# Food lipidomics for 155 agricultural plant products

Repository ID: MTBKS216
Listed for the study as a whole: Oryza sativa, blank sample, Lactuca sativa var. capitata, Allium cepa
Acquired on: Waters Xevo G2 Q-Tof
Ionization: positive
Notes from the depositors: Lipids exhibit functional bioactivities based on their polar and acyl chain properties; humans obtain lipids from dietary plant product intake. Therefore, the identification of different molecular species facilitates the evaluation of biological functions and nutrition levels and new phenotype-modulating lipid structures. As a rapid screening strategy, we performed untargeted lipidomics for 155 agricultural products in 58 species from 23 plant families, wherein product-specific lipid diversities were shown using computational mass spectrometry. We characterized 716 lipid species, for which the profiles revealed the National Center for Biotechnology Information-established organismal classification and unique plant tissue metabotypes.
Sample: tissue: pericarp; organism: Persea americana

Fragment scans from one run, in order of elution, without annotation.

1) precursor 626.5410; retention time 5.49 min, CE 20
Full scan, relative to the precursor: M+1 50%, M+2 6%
m/z=109.0963 relInt=7
m/z=136.1174 relInt=23
m/z=219.2191 relInt=12
m/z=256.2606 relInt=6
m/z=286.1954 relInt=8
m/z=313.2807 relInt=7
m/z=353.2740 relInt=100
m/z=354.2597 relInt=22
m/z=354.2891 relInt=28
m/z=355.2825 relInt=75
m/z=356.2806 relInt=28
m/z=356.3015 relInt=17
m/z=549.4947 relInt=22
m/z=550.4775 relInt=8

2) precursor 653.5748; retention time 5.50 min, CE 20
m/z=109.1040 relInt=7
m/z=127.1086 relInt=10
m/z=135.1203 relInt=6
m/z=149.1327 relInt=15
m/z=353.2667 relInt=73
m/z=354.2752 relInt=14
m/z=381.2970 relInt=100
m/z=382.3044 relInt=26
m/z=382.3327 relInt=13
m/z=575.4932 relInt=11
m/z=575.5414 relInt=6
m/z=576.3439 relInt=6
m/z=576.5169 relInt=10
m/z=638.5887 relInt=7

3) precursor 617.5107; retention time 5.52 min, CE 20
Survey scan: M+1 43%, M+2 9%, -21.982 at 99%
m/z=140.1526 relInt=2
m/z=174.1544 relInt=1
m/z=269.0858 relInt=6
m/z=313.2860 relInt=1
m/z=315.2762 relInt=6
m/z=317.2894 relInt=1
m/z=327.2486 relInt=1
m/z=335.2483 relInt=2
m/z=340.2878 relInt=2
m/z=341.2888 relInt=1
m/z=571.8946 relInt=2
m/z=614.8882 relInt=1
m/z=617.5032 relInt=100

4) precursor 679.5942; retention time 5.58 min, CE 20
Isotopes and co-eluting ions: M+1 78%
m/z=119.0707 relInt=30
m/z=165.0922 relInt=65
m/z=178.0845 relInt=44
m/z=184.1249 relInt=41
m/z=265.2545 relInt=47
m/z=334.1226 relInt=35
m/z=379.2956 relInt=100
m/z=381.2476 relInt=79
m/z=381.2967 relInt=41
m/z=532.4297 relInt=48
m/z=602.5293 relInt=30
m/z=608.4049 relInt=30
m/z=663.4548 relInt=33

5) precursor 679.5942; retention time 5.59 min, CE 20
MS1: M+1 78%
m/z=109.0990 relInt=62
m/z=125.0909 relInt=18
m/z=128.1036 relInt=46
m/z=147.1151 relInt=18
m/z=305.2519 relInt=23
m/z=379.2889 relInt=100
m/z=381.2859 relInt=21
m/z=381.3196 relInt=25
m/z=383.2845 relInt=36
m/z=435.3745 relInt=33
m/z=551.3240 relInt=41
m/z=663.4487 relInt=23
m/z=665.4708 relInt=18
m/z=679.5903 relInt=18

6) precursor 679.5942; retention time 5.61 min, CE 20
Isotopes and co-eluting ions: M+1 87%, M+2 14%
m/z=191.1899 relInt=15
m/z=203.1844 relInt=33
m/z=263.2390 relInt=35
m/z=379.2759 relInt=63
m/z=379.2919 relInt=70
m/z=379.3077 relInt=66
m/z=380.2848 relInt=35
m/z=381.2929 relInt=100
m/z=381.3140 relInt=34
m/z=382.2865 relInt=20
m/z=490.4229 relInt=94
m/z=601.4908 relInt=15
m/z=601.5403 relInt=43
m/z=662.5334 relInt=22

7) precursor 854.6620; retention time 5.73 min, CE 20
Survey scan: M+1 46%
m/z=161.0587 relInt=17
m/z=184.0763 relInt=31
m/z=243.2019 relInt=20
m/z=293.1065 relInt=19
m/z=293.1224 relInt=14
m/z=297.1087 relInt=14
m/z=325.1340 relInt=22
m/z=395.3660 relInt=14
m/z=397.3630 relInt=29
m/z=397.3848 relInt=100
m/z=398.3871 relInt=32
m/z=581.3524 relInt=27
m/z=581.3817 relInt=96
m/z=582.3915 relInt=43

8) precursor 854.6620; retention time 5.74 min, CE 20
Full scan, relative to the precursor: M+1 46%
m/z=109.1036 relInt=10
m/z=111.1166 relInt=11
m/z=147.1190 relInt=14
m/z=161.0617 relInt=9
m/z=161.1337 relInt=9
m/z=184.0742 relInt=20
m/z=203.1769 relInt=8
m/z=257.2264 relInt=10
m/z=258.2291 relInt=17
m/z=325.1496 relInt=11
m/z=397.3818 relInt=100
m/z=398.3803 relInt=39
m/z=581.3752 relInt=60
m/z=582.3847 relInt=17

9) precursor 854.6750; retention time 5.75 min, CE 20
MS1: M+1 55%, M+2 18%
m/z=147.1174 relInt=7
m/z=161.0582 relInt=9
m/z=161.1232 relInt=10
m/z=161.1360 relInt=5
m/z=175.1463 relInt=5
m/z=184.0751 relInt=11
m/z=217.1912 relInt=5
m/z=293.1169 relInt=5
m/z=325.1247 relInt=5
m/z=325.1404 relInt=13
m/z=397.3802 relInt=100
m/z=398.3856 relInt=29
m/z=581.3892 relInt=31
m/z=582.3835 relInt=13

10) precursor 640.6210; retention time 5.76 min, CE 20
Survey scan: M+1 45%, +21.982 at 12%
m/z=264.2667 relInt=53
m/z=264.3234 relInt=16
m/z=265.2370 relInt=10
m/z=279.1910 relInt=14
m/z=282.2809 relInt=28
m/z=283.2812 relInt=15
m/z=604.5760 relInt=18
m/z=604.6234 relInt=13
m/z=622.6024 relInt=100
m/z=622.6284 relInt=42
m/z=623.6020 relInt=15
m/z=623.6342 relInt=27
m/z=624.6370 relInt=11
m/z=640.6114 relInt=57

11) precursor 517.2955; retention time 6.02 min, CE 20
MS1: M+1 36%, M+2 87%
m/z=106.9084 relInt=13
m/z=174.9742 relInt=4
m/z=175.9754 relInt=52
m/z=176.9691 relInt=3
m/z=177.9726 relInt=14
m/z=177.9823 relInt=33
m/z=178.9789 relInt=6
m/z=244.0413 relInt=53
m/z=245.0253 relInt=3
m/z=246.0389 relInt=60
m/z=247.0470 relInt=4
m/z=313.0977 relInt=7
m/z=407.3231 relInt=3
m/z=517.2966 relInt=100

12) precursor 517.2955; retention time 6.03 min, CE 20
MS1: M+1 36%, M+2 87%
m/z=174.9722 relInt=4
m/z=175.9760 relInt=45
m/z=176.9724 relInt=3
m/z=177.9751 relInt=30
m/z=241.2243 relInt=2
m/z=243.0239 relInt=6
m/z=243.0363 relInt=3
m/z=244.0387 relInt=47
m/z=245.0375 relInt=4
m/z=245.0531 relInt=6
m/z=246.0345 relInt=57
m/z=247.0497 relInt=3
m/z=311.0910 relInt=2
m/z=517.2980 relInt=100

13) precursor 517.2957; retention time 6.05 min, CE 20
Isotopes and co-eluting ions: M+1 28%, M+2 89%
m/z=175.9777 relInt=22
m/z=176.9634 relInt=6
m/z=177.9754 relInt=36
m/z=243.0079 relInt=4
m/z=243.0323 relInt=2
m/z=244.0054 relInt=7
m/z=244.0369 relInt=18
m/z=244.0493 relInt=7
m/z=245.0363 relInt=7
m/z=246.0291 relInt=15
m/z=246.0434 relInt=19
m/z=247.0465 relInt=3
m/z=456.0162 relInt=3
m/z=517.2930 relInt=100

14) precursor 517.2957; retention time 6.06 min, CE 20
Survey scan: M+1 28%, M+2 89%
m/z=174.9606 relInt=5
m/z=175.9753 relInt=51
m/z=176.9646 relInt=9
m/z=177.9053 relInt=4
m/z=177.9688 relInt=13
m/z=177.9779 relInt=36
m/z=178.9797 relInt=21
m/z=244.0387 relInt=62
m/z=245.0455 relInt=6
m/z=246.0303 relInt=15
m/z=246.0410 relInt=49
m/z=247.0386 relInt=7
m/z=313.1025 relInt=12
m/z=517.2972 relInt=100

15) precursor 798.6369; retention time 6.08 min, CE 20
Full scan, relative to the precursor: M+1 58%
m/z=107.0915 relInt=36
m/z=109.1025 relInt=85
m/z=133.1000 relInt=50
m/z=149.1346 relInt=75
m/z=151.0745 relInt=100
m/z=151.1373 relInt=32
m/z=160.1144 relInt=42
m/z=163.1535 relInt=29
m/z=177.1025 relInt=46
m/z=187.1541 relInt=29
m/z=215.1691 relInt=35
m/z=216.1673 relInt=38
m/z=217.1275 relInt=50
m/z=257.1515 relInt=36

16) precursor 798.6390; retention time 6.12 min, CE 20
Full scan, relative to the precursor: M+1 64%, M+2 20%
m/z=105.0637 relInt=100
m/z=111.0849 relInt=31
m/z=123.1149 relInt=51
m/z=135.1208 relInt=68
m/z=145.1083 relInt=31
m/z=147.1157 relInt=27
m/z=151.0714 relInt=57
m/z=151.0843 relInt=83
m/z=161.1302 relInt=50
m/z=177.1681 relInt=30
m/z=191.1810 relInt=27
m/z=203.1736 relInt=40
m/z=215.1832 relInt=33
m/z=747.5898 relInt=77

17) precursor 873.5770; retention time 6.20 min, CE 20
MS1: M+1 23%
m/z=459.2224 relInt=2
m/z=460.2249 relInt=4
m/z=533.2517 relInt=44
m/z=534.2579 relInt=48
m/z=535.2597 relInt=11
m/z=536.2569 relInt=2
m/z=592.2663 relInt=27
m/z=593.1911 relInt=2
m/z=593.2730 relInt=100
m/z=594.2767 relInt=85
m/z=595.2821 relInt=22
m/z=596.2738 relInt=2
m/z=871.5676 relInt=47
m/z=873.5752 relInt=81

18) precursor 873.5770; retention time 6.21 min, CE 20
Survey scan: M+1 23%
m/z=442.1836 relInt=3
m/z=459.2134 relInt=3
m/z=460.2254 relInt=3
m/z=461.2220 relInt=4
m/z=533.2548 relInt=51
m/z=534.2554 relInt=58
m/z=535.2628 relInt=8
m/z=592.2668 relInt=27
m/z=593.2740 relInt=92
m/z=594.2775 relInt=100
m/z=595.2802 relInt=18
m/z=596.2798 relInt=2
m/z=871.5667 relInt=46
m/z=873.5772 relInt=97

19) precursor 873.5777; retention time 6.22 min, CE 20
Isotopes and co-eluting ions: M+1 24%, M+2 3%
m/z=459.2190 relInt=2
m/z=520.2389 relInt=2
m/z=523.6998 relInt=2
m/z=533.2519 relInt=47
m/z=534.2587 relInt=55
m/z=535.2609 relInt=12
m/z=592.2658 relInt=29
m/z=593.2735 relInt=100
m/z=594.2772 relInt=94
m/z=595.2839 relInt=21
m/z=596.2795 relInt=4
m/z=616.7505 relInt=2
m/z=871.5735 relInt=48
m/z=873.5779 relInt=100

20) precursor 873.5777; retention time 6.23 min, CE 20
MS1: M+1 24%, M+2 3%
m/z=460.2196 relInt=2
m/z=520.2415 relInt=2
m/z=533.2509 relInt=48
m/z=534.2581 relInt=49
m/z=535.2639 relInt=9
m/z=565.2689 relInt=2
m/z=592.2629 relInt=21
m/z=592.2848 relInt=9
m/z=593.2731 relInt=100
m/z=594.2781 relInt=90
m/z=595.2830 relInt=20
m/z=596.2860 relInt=3
m/z=871.5709 relInt=42
m/z=873.5765 relInt=89

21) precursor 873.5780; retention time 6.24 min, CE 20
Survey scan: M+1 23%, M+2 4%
m/z=460.2261 relInt=3
m/z=520.2464 relInt=2
m/z=533.1602 relInt=1
m/z=533.2543 relInt=51
m/z=534.2563 relInt=47
m/z=535.2599 relInt=13
m/z=592.2677 relInt=28
m/z=593.2733 relInt=100
m/z=594.2777 relInt=99
m/z=595.2800 relInt=21
m/z=596.2876 relInt=4
m/z=871.4689 relInt=2
m/z=871.5684 relInt=50
m/z=873.5776 relInt=97

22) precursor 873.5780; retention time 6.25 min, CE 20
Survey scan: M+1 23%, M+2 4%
m/z=460.2331 relInt=2
m/z=461.2244 relInt=2
m/z=533.2540 relInt=53
m/z=534.2560 relInt=50
m/z=535.2384 relInt=3
m/z=535.2615 relInt=12
m/z=592.2697 relInt=24
m/z=593.1732 relInt=3
m/z=593.2731 relInt=100
m/z=594.2758 relInt=93
m/z=595.2793 relInt=23
m/z=596.2814 relInt=1
m/z=871.5684 relInt=48
m/z=873.5771 relInt=86

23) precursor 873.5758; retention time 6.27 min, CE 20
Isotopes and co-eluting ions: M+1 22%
m/z=460.2213 relInt=4
m/z=461.2286 relInt=2
m/z=521.2637 relInt=2
m/z=533.2532 relInt=43
m/z=534.2584 relInt=57
m/z=535.2616 relInt=11
m/z=536.2552 relInt=2
m/z=592.2686 relInt=24
m/z=593.2728 relInt=97
m/z=594.2781 relInt=100
m/z=595.2824 relInt=20
m/z=596.2811 relInt=4
m/z=871.5679 relInt=48
m/z=873.5771 relInt=89

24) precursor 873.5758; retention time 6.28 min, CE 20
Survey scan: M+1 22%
m/z=184.0757 relInt=4
m/z=459.2184 relInt=3
m/z=460.2202 relInt=2
m/z=461.2343 relInt=4
m/z=533.2549 relInt=47
m/z=534.2552 relInt=52
m/z=535.2609 relInt=9
m/z=592.2659 relInt=32
m/z=593.2727 relInt=100
m/z=594.2776 relInt=100
m/z=595.2813 relInt=24
m/z=596.2874 relInt=3
m/z=871.5707 relInt=50
m/z=873.5757 relInt=91

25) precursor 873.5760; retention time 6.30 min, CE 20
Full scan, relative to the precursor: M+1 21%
m/z=459.2169 relInt=2
m/z=460.2267 relInt=2
m/z=520.2448 relInt=2
m/z=533.2544 relInt=45
m/z=534.2580 relInt=43
m/z=535.2624 relInt=8
m/z=592.2668 relInt=19
m/z=593.2718 relInt=100
m/z=594.2761 relInt=95
m/z=595.2744 relInt=11
m/z=595.3011 relInt=6
m/z=596.2916 relInt=3
m/z=871.5616 relInt=41
m/z=873.5750 relInt=83

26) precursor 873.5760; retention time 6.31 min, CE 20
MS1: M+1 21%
m/z=520.2496 relInt=3
m/z=533.2509 relInt=50
m/z=534.1983 relInt=2
m/z=534.2551 relInt=43
m/z=535.2625 relInt=7
m/z=592.2617 relInt=22
m/z=593.2729 relInt=100
m/z=594.2145 relInt=2
m/z=594.2780 relInt=82
m/z=595.2776 relInt=21
m/z=596.2897 relInt=5
m/z=689.6462 relInt=2
m/z=871.5706 relInt=40
m/z=873.5750 relInt=87

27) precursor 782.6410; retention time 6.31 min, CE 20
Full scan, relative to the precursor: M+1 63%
m/z=107.0902 relInt=23
m/z=109.1028 relInt=26
m/z=121.1058 relInt=28
m/z=135.1187 relInt=28
m/z=149.1341 relInt=32
m/z=151.0753 relInt=100
m/z=151.0858 relInt=23
m/z=163.1500 relInt=22
m/z=177.1665 relInt=19
m/z=191.1064 relInt=19
m/z=224.1035 relInt=18
m/z=231.1973 relInt=20
m/z=232.2151 relInt=27
m/z=747.5889 relInt=30

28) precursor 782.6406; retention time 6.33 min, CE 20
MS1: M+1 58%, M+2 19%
m/z=109.0971 relInt=14
m/z=109.1030 relInt=35
m/z=117.0772 relInt=26
m/z=121.1027 relInt=19
m/z=123.1206 relInt=19
m/z=135.1204 relInt=18
m/z=151.0757 relInt=100
m/z=161.1308 relInt=53
m/z=191.1098 relInt=18
m/z=201.1528 relInt=30
m/z=243.1334 relInt=14
m/z=257.1618 relInt=13
m/z=269.1553 relInt=15
m/z=747.6221 relInt=28

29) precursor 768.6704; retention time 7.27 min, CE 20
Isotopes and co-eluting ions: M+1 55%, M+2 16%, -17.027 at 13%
m/z=107.0839 relInt=41
m/z=109.1030 relInt=22
m/z=135.1151 relInt=35
m/z=149.1314 relInt=66
m/z=151.0726 relInt=100
m/z=151.0811 relInt=54
m/z=161.1328 relInt=22
m/z=165.0923 relInt=28
m/z=191.1072 relInt=88
m/z=203.1866 relInt=22
m/z=217.1999 relInt=33
m/z=218.2088 relInt=23
m/z=287.1969 relInt=22
m/z=313.2128 relInt=22

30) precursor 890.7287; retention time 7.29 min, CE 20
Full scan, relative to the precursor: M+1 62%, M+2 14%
m/z=261.2179 relInt=13
m/z=317.2442 relInt=11
m/z=575.5070 relInt=45
m/z=577.5096 relInt=24
m/z=595.4733 relInt=100
m/z=596.4586 relInt=31
m/z=596.4874 relInt=30
m/z=596.5087 relInt=9
m/z=601.5026 relInt=9
m/z=601.5344 relInt=22
m/z=602.5055 relInt=10
m/z=603.5372 relInt=26
m/z=873.6885 relInt=10
m/z=873.7397 relInt=21

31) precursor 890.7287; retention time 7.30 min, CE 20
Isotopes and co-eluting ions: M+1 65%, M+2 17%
m/z=135.1132 relInt=7
m/z=149.1367 relInt=9
m/z=261.2211 relInt=11
m/z=575.4956 relInt=10
m/z=577.5212 relInt=10
m/z=578.5179 relInt=11
m/z=584.1962 relInt=16
m/z=595.4730 relInt=100
m/z=596.4716 relInt=37
m/z=597.4777 relInt=11
m/z=601.4949 relInt=15
m/z=601.5216 relInt=10
m/z=873.6901 relInt=8
m/z=890.7322 relInt=23

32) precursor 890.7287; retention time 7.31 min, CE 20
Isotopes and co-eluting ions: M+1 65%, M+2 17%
m/z=133.0903 relInt=9
m/z=135.1181 relInt=7
m/z=261.2178 relInt=14
m/z=575.5040 relInt=12
m/z=576.5069 relInt=5
m/z=577.5281 relInt=9
m/z=595.4671 relInt=100
m/z=596.4716 relInt=46
m/z=597.4711 relInt=6
m/z=601.5035 relInt=6
m/z=601.5273 relInt=10
m/z=873.6879 relInt=13
m/z=873.7357 relInt=6
m/z=890.7167 relInt=18

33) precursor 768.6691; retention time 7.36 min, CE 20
m/z=109.1030 relInt=18
m/z=121.1037 relInt=14
m/z=135.1130 relInt=30
m/z=137.1363 relInt=17
m/z=147.1157 relInt=17
m/z=149.1341 relInt=18
m/z=151.0670 relInt=100
m/z=151.0786 relInt=65
m/z=163.1496 relInt=19
m/z=177.1634 relInt=15
m/z=191.1060 relInt=15
m/z=203.1767 relInt=22
m/z=219.1399 relInt=14
m/z=768.6669 relInt=16

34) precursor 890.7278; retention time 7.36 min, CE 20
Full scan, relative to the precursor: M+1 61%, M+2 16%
m/z=261.2228 relInt=12
m/z=575.4948 relInt=21
m/z=576.4990 relInt=10
m/z=577.5104 relInt=16
m/z=595.4733 relInt=100
m/z=596.4144 relInt=17
m/z=596.4537 relInt=16
m/z=596.4766 relInt=28
m/z=597.4796 relInt=13
m/z=601.4960 relInt=10
m/z=604.5259 relInt=11
m/z=854.7060 relInt=15
m/z=873.6942 relInt=14
m/z=890.7235 relInt=26

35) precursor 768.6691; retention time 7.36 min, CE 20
m/z=109.1045 relInt=41
m/z=124.0928 relInt=81
m/z=135.1183 relInt=21
m/z=147.1183 relInt=14
m/z=149.1304 relInt=35
m/z=151.0432 relInt=11
m/z=151.0697 relInt=31
m/z=151.0796 relInt=100
m/z=159.1110 relInt=12
m/z=163.1611 relInt=19
m/z=191.1091 relInt=23
m/z=203.1803 relInt=16
m/z=220.1417 relInt=13
m/z=751.6229 relInt=19

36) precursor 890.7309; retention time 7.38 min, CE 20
m/z=121.1004 relInt=28
m/z=133.0996 relInt=20
m/z=261.2176 relInt=34
m/z=575.5166 relInt=33
m/z=577.5192 relInt=35
m/z=591.4982 relInt=72
m/z=595.4724 relInt=100
m/z=596.4804 relInt=55
m/z=601.5222 relInt=24
m/z=603.5206 relInt=28
m/z=603.5500 relInt=21
m/z=616.5028 relInt=20
m/z=619.5426 relInt=22
m/z=873.6838 relInt=36

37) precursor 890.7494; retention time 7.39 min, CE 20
m/z=147.1072 relInt=18
m/z=261.2148 relInt=27
m/z=263.2188 relInt=22
m/z=575.4960 relInt=59
m/z=576.5010 relInt=23
m/z=577.5176 relInt=22
m/z=591.4962 relInt=100
m/z=592.4984 relInt=49
m/z=595.4719 relInt=56
m/z=596.4702 relInt=23
m/z=603.5304 relInt=30
m/z=619.5282 relInt=51
m/z=620.5379 relInt=57
m/z=839.7453 relInt=21

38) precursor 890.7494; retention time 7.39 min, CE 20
m/z=575.5074 relInt=69
m/z=576.4799 relInt=49
m/z=591.4824 relInt=90
m/z=591.5140 relInt=87
m/z=592.5120 relInt=83
m/z=595.4615 relInt=96
m/z=595.4904 relInt=46
m/z=596.4903 relInt=100
m/z=602.5072 relInt=59
m/z=602.5394 relInt=46
m/z=603.5423 relInt=71
m/z=616.5010 relInt=44
m/z=619.5335 relInt=69
m/z=620.5461 relInt=51

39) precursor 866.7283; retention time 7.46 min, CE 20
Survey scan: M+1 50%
m/z=261.2251 relInt=17
m/z=569.4617 relInt=17
m/z=571.4796 relInt=100
m/z=572.4656 relInt=54
m/z=573.4715 relInt=14
m/z=577.5280 relInt=29
m/z=578.5244 relInt=18
m/z=591.5084 relInt=22
m/z=592.5100 relInt=32
m/z=595.4604 relInt=37
m/z=595.4836 relInt=46
m/z=597.4840 relInt=31
m/z=850.7327 relInt=17
m/z=866.7248 relInt=27

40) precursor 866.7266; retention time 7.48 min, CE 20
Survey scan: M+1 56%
m/z=135.1218 relInt=25
m/z=261.2171 relInt=23
m/z=569.4329 relInt=23
m/z=571.4545 relInt=84
m/z=571.4813 relInt=100
m/z=572.4622 relInt=55
m/z=572.4866 relInt=45
m/z=573.4901 relInt=35
m/z=595.4581 relInt=92
m/z=595.4864 relInt=69
m/z=596.4883 relInt=34
m/z=597.4614 relInt=66
m/z=849.6938 relInt=24
m/z=866.7310 relInt=97

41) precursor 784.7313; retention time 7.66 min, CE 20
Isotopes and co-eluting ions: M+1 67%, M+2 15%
m/z=107.0836 relInt=73
m/z=109.1044 relInt=40
m/z=121.1029 relInt=47
m/z=123.1128 relInt=59
m/z=149.1296 relInt=65
m/z=149.1372 relInt=58
m/z=161.1253 relInt=43
m/z=163.1420 relInt=57
m/z=163.1505 relInt=71
m/z=183.1070 relInt=66
m/z=189.1676 relInt=38
m/z=199.1475 relInt=100
m/z=231.2093 relInt=41
m/z=305.7529 relInt=52

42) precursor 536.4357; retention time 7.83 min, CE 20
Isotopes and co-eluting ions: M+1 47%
m/z=121.1034 relInt=68
m/z=134.1072 relInt=57
m/z=137.1311 relInt=62
m/z=145.0994 relInt=92
m/z=148.1269 relInt=44
m/z=177.1546 relInt=75
m/z=183.1181 relInt=96
m/z=185.1295 relInt=50
m/z=195.1154 relInt=52
m/z=197.1303 relInt=90
m/z=211.1489 relInt=100
m/z=290.2045 relInt=51
m/z=444.3674 relInt=55
m/z=536.4394 relInt=74

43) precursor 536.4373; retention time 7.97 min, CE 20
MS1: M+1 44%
m/z=107.0844 relInt=41
m/z=119.0879 relInt=54
m/z=143.0873 relInt=34
m/z=144.0990 relInt=34
m/z=159.1173 relInt=41
m/z=171.1180 relInt=56
m/z=178.1654 relInt=56
m/z=211.1505 relInt=100
m/z=213.1624 relInt=48
m/z=222.1291 relInt=52
m/z=222.1377 relInt=29
m/z=237.2187 relInt=30
m/z=281.0612 relInt=31
m/z=444.3855 relInt=37

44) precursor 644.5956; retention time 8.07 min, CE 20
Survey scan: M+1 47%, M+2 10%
m/z=135.0827 relInt=4
m/z=139.0613 relInt=4
m/z=139.0720 relInt=3
m/z=151.0750 relInt=49
m/z=152.0750 relInt=5
m/z=153.0801 relInt=7
m/z=153.0918 relInt=12
m/z=417.3678 relInt=100
m/z=418.3585 relInt=10
m/z=418.3738 relInt=15
m/z=418.3901 relInt=19
m/z=419.3807 relInt=4
m/z=627.5610 relInt=21
m/z=628.5912 relInt=4

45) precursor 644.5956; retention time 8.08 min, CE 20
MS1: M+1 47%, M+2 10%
m/z=151.0759 relInt=49
m/z=151.0864 relInt=7
m/z=153.0870 relInt=6
m/z=153.0961 relInt=10
m/z=189.1401 relInt=5
m/z=322.6558 relInt=5
m/z=417.3591 relInt=45
m/z=417.3773 relInt=100
m/z=418.3770 relInt=35
m/z=419.3813 relInt=8
m/z=627.5568 relInt=10
m/z=627.5895 relInt=12
m/z=628.5732 relInt=10
m/z=629.5831 relInt=5

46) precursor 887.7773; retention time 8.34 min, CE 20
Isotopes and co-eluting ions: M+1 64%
m/z=121.1058 relInt=11
m/z=197.9844 relInt=6
m/z=441.3344 relInt=7
m/z=509.4116 relInt=6
m/z=565.7286 relInt=8
m/z=601.5271 relInt=19
m/z=612.5231 relInt=6
m/z=829.7311 relInt=5
m/z=887.7694 relInt=100

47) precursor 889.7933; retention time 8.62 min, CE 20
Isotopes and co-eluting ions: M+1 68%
m/z=139.1480 relInt=51
m/z=164.1276 relInt=47
m/z=190.1773 relInt=69
m/z=245.2295 relInt=39
m/z=263.2491 relInt=41
m/z=373.2807 relInt=61
m/z=549.4896 relInt=78
m/z=577.2614 relInt=39
m/z=590.5055 relInt=94
m/z=590.5338 relInt=49
m/z=599.4772 relInt=43
m/z=601.5089 relInt=37
m/z=889.7852 relInt=100

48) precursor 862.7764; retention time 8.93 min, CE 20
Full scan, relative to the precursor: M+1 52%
m/z=563.4943 relInt=63
m/z=564.5128 relInt=16
m/z=565.5180 relInt=92
m/z=575.4963 relInt=81
m/z=576.5070 relInt=32
m/z=577.4928 relInt=25
m/z=577.5144 relInt=50
m/z=577.5381 relInt=20
m/z=578.5260 relInt=22
m/z=589.4924 relInt=40
m/z=589.5201 relInt=100
m/z=589.5461 relInt=25
m/z=590.5012 relInt=41
m/z=590.5289 relInt=57

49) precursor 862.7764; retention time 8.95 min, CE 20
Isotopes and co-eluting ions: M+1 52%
m/z=563.4926 relInt=45
m/z=563.5192 relInt=28
m/z=564.5109 relInt=21
m/z=565.5358 relInt=51
m/z=575.5221 relInt=22
m/z=576.4946 relInt=33
m/z=577.5023 relInt=32
m/z=577.5214 relInt=65
m/z=589.4834 relInt=61
m/z=589.5203 relInt=100
m/z=590.5206 relInt=88
m/z=591.5330 relInt=28
m/z=605.5521 relInt=34
m/z=862.7766 relInt=47

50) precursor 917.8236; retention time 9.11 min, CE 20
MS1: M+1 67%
m/z=213.0399 relInt=22
m/z=215.1780 relInt=24
m/z=316.9445 relInt=27
m/z=577.5203 relInt=25
m/z=603.5215 relInt=44
m/z=603.5448 relInt=26
m/z=896.1032 relInt=27
m/z=917.8199 relInt=100

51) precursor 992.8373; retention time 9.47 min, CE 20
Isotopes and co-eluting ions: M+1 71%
m/z=107.0866 relInt=23
m/z=109.1044 relInt=33
m/z=135.1164 relInt=25
m/z=147.1099 relInt=25
m/z=149.1301 relInt=32
m/z=151.0758 relInt=100
m/z=163.1503 relInt=19
m/z=175.1491 relInt=20
m/z=177.1641 relInt=20
m/z=189.1698 relInt=21
m/z=201.1631 relInt=20
m/z=215.1810 relInt=26
m/z=747.6049 relInt=60
m/z=748.6031 relInt=32

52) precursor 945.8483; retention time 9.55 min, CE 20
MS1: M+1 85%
m/z=121.1019 relInt=38
m/z=135.1244 relInt=25
m/z=185.1315 relInt=37
m/z=552.3165 relInt=60
m/z=603.5222 relInt=48
m/z=605.5390 relInt=100
m/z=643.5509 relInt=22
m/z=665.3956 relInt=53
m/z=705.6344 relInt=31
m/z=757.6309 relInt=25
m/z=869.8027 relInt=30
m/z=929.7614 relInt=30

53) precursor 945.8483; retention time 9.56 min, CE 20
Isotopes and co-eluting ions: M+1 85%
m/z=107.0828 relInt=22
m/z=337.3908 relInt=22
m/z=441.2104 relInt=30
m/z=443.1523 relInt=22
m/z=603.5372 relInt=100
m/z=605.5503 relInt=25
m/z=621.4548 relInt=43
m/z=631.5311 relInt=27
m/z=645.5704 relInt=22
m/z=887.8082 relInt=24
m/z=930.8215 relInt=22

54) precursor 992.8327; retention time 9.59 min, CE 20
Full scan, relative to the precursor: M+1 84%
m/z=106.0938 relInt=32
m/z=121.1057 relInt=22
m/z=123.1202 relInt=20
m/z=151.0795 relInt=100
m/z=163.1463 relInt=21
m/z=177.0876 relInt=25
m/z=189.1616 relInt=19
m/z=191.1095 relInt=20
m/z=203.1806 relInt=21
m/z=229.1004 relInt=29
m/z=229.1273 relInt=50
m/z=747.6138 relInt=27
m/z=748.6063 relInt=22
m/z=909.7718 relInt=30

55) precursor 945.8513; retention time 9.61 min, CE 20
m/z=148.0987 relInt=29
m/z=420.4322 relInt=11
m/z=632.5630 relInt=12
m/z=945.8531 relInt=100

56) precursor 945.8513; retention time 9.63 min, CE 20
m/z=174.1313 relInt=16
m/z=191.1036 relInt=21
m/z=207.0242 relInt=17
m/z=265.2511 relInt=16
m/z=267.3239 relInt=16
m/z=317.2445 relInt=19
m/z=435.3470 relInt=18
m/z=519.4981 relInt=16
m/z=603.5259 relInt=16
m/z=605.5400 relInt=17
m/z=622.4813 relInt=16
m/z=631.5320 relInt=17
m/z=646.5707 relInt=29
m/z=945.8411 relInt=100

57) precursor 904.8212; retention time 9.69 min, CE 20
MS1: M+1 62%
m/z=356.0752 relInt=30
m/z=575.5023 relInt=90
m/z=576.4978 relInt=31
m/z=576.5205 relInt=32
m/z=603.5313 relInt=87
m/z=605.5324 relInt=99
m/z=605.5587 relInt=90
m/z=606.5500 relInt=48
m/z=607.5535 relInt=100
m/z=608.5704 relInt=27
m/z=609.5665 relInt=27
m/z=631.5623 relInt=76
m/z=631.6097 relInt=61
m/z=632.5434 relInt=31

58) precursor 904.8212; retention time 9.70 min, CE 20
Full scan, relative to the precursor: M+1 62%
m/z=187.0817 relInt=13
m/z=549.4767 relInt=16
m/z=575.4838 relInt=29
m/z=575.5094 relInt=27
m/z=603.5337 relInt=76
m/z=604.5361 relInt=26
m/z=605.5429 relInt=100
m/z=606.5477 relInt=43
m/z=607.5361 relInt=30
m/z=607.5629 relInt=87
m/z=631.5370 relInt=13
m/z=631.5754 relInt=68
m/z=632.5532 relInt=34
m/z=904.8183 relInt=58

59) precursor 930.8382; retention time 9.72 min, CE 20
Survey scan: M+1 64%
m/z=404.4645 relInt=6
m/z=573.4807 relInt=7
m/z=573.5011 relInt=7
m/z=601.5156 relInt=94
m/z=602.5181 relInt=25
m/z=603.5151 relInt=11
m/z=631.5602 relInt=84
m/z=632.5609 relInt=42
m/z=633.5735 relInt=100
m/z=634.5727 relInt=23
m/z=634.6000 relInt=14
m/z=659.6143 relInt=7
m/z=913.8054 relInt=6
m/z=930.8425 relInt=39

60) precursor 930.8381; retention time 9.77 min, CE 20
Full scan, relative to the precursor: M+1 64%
m/z=296.3063 relInt=38
m/z=573.4921 relInt=20
m/z=574.4953 relInt=18
m/z=601.5035 relInt=27
m/z=601.5400 relInt=75
m/z=602.5147 relInt=38
m/z=602.5385 relInt=33
m/z=631.5500 relInt=29
m/z=631.5850 relInt=61
m/z=632.5670 relInt=31
m/z=633.5844 relInt=100
m/z=634.5817 relInt=31
m/z=659.5875 relInt=42
m/z=660.5936 relInt=38

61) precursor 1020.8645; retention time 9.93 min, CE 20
m/z=109.1040 relInt=45
m/z=135.1198 relInt=22
m/z=151.0775 relInt=100
m/z=175.1513 relInt=16
m/z=187.1501 relInt=18
m/z=191.1848 relInt=17
m/z=201.1628 relInt=23
m/z=203.1846 relInt=27
m/z=215.1756 relInt=16
m/z=229.1254 relInt=16
m/z=243.2112 relInt=16
m/z=747.5903 relInt=36
m/z=747.6202 relInt=16
m/z=748.6089 relInt=36

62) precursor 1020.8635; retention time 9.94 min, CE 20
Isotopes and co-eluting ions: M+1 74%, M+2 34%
m/z=109.1026 relInt=26
m/z=123.1182 relInt=25
m/z=135.1180 relInt=23
m/z=147.1157 relInt=49
m/z=151.0756 relInt=100
m/z=151.0854 relInt=38
m/z=151.1437 relInt=34
m/z=189.1727 relInt=21
m/z=203.1792 relInt=33
m/z=311.2587 relInt=43
m/z=747.5602 relInt=31
m/z=747.6003 relInt=49
m/z=748.5703 relInt=22
m/z=748.6044 relInt=33

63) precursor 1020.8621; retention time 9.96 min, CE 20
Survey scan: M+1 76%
m/z=109.1055 relInt=16
m/z=123.1180 relInt=21
m/z=135.1221 relInt=17
m/z=149.1339 relInt=18
m/z=151.0770 relInt=100
m/z=152.0783 relInt=20
m/z=161.1336 relInt=20
m/z=188.1535 relInt=18
m/z=189.1627 relInt=18
m/z=191.1079 relInt=16
m/z=201.1544 relInt=15
m/z=217.1233 relInt=15
m/z=747.6049 relInt=44
m/z=748.6107 relInt=20

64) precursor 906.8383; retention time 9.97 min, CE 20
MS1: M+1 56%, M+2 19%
m/z=121.1002 relInt=11
m/z=577.5128 relInt=100
m/z=578.5206 relInt=36
m/z=605.5459 relInt=47
m/z=606.5369 relInt=9
m/z=606.5589 relInt=18
m/z=607.5577 relInt=73
m/z=608.5666 relInt=10
m/z=609.5748 relInt=9
m/z=633.5776 relInt=62
m/z=634.5669 relInt=13
m/z=634.5954 relInt=17
m/z=635.5809 relInt=21
m/z=906.8267 relInt=37

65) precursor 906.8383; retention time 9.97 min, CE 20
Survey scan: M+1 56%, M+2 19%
m/z=295.2917 relInt=15
m/z=577.4987 relInt=80
m/z=577.5239 relInt=40
m/z=578.5170 relInt=81
m/z=605.5330 relInt=24
m/z=605.5608 relInt=24
m/z=606.5574 relInt=10
m/z=607.5628 relInt=100
m/z=608.5764 relInt=18
m/z=633.5182 relInt=13
m/z=633.5704 relInt=99
m/z=634.5740 relInt=44
m/z=634.6059 relInt=17
m/z=906.8480 relInt=63

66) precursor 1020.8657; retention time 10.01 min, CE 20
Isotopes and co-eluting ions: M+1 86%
m/z=109.1009 relInt=13
m/z=121.1060 relInt=18
m/z=123.1201 relInt=13
m/z=137.1347 relInt=15
m/z=149.1372 relInt=25
m/z=151.0785 relInt=100
m/z=165.0998 relInt=12
m/z=187.1462 relInt=13
m/z=191.1083 relInt=13
m/z=229.1253 relInt=12
m/z=231.1393 relInt=18
m/z=243.2182 relInt=18
m/z=747.5928 relInt=33
m/z=748.6277 relInt=18

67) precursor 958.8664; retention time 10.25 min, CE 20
m/z=573.4671 relInt=65
m/z=573.5007 relInt=74
m/z=574.4841 relInt=47
m/z=601.5029 relInt=55
m/z=601.5286 relInt=21
m/z=602.5189 relInt=41
m/z=659.5991 relInt=72
m/z=661.6034 relInt=81
m/z=661.6281 relInt=50
m/z=662.6180 relInt=44
m/z=687.6218 relInt=84
m/z=688.6083 relInt=15
m/z=688.6415 relInt=35
m/z=958.8748 relInt=100

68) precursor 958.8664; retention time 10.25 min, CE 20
m/z=573.4933 relInt=100
m/z=601.5126 relInt=45
m/z=601.5436 relInt=25
m/z=602.5196 relInt=37
m/z=659.5901 relInt=44
m/z=660.5883 relInt=36
m/z=661.5657 relInt=30
m/z=661.5925 relInt=61
m/z=661.6249 relInt=54
m/z=662.5975 relInt=26
m/z=662.6218 relInt=29
m/z=687.6174 relInt=41
m/z=687.6475 relInt=46
m/z=688.6210 relInt=29

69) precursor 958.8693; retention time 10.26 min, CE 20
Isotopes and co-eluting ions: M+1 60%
m/z=123.1202 relInt=11
m/z=573.4836 relInt=66
m/z=574.4773 relInt=17
m/z=601.5067 relInt=36
m/z=602.5060 relInt=15
m/z=659.5934 relInt=32
m/z=660.6022 relInt=18
m/z=661.5601 relInt=23
m/z=661.6043 relInt=100
m/z=662.6183 relInt=28
m/z=687.6144 relInt=23
m/z=687.6484 relInt=13
m/z=688.6122 relInt=20
m/z=688.6419 relInt=12

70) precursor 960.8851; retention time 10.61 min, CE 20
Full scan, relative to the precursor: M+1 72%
m/z=153.1239 relInt=12
m/z=575.5018 relInt=67
m/z=576.5032 relInt=42
m/z=577.5131 relInt=9
m/z=603.5397 relInt=47
m/z=604.5402 relInt=13
m/z=661.6132 relInt=100
m/z=662.6107 relInt=45
m/z=663.6208 relInt=33
m/z=687.6349 relInt=22
m/z=689.6304 relInt=88
m/z=690.6250 relInt=15
m/z=690.6536 relInt=16
m/z=960.8815 relInt=35

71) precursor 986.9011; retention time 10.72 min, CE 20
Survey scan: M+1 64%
m/z=263.2403 relInt=10
m/z=573.4855 relInt=18
m/z=573.5084 relInt=10
m/z=601.5102 relInt=80
m/z=602.5124 relInt=37
m/z=602.5517 relInt=9
m/z=687.5952 relInt=16
m/z=687.6234 relInt=69
m/z=688.6351 relInt=31
m/z=689.6339 relInt=100
m/z=690.6364 relInt=39
m/z=716.6581 relInt=17
m/z=969.8753 relInt=13
m/z=986.8973 relInt=56
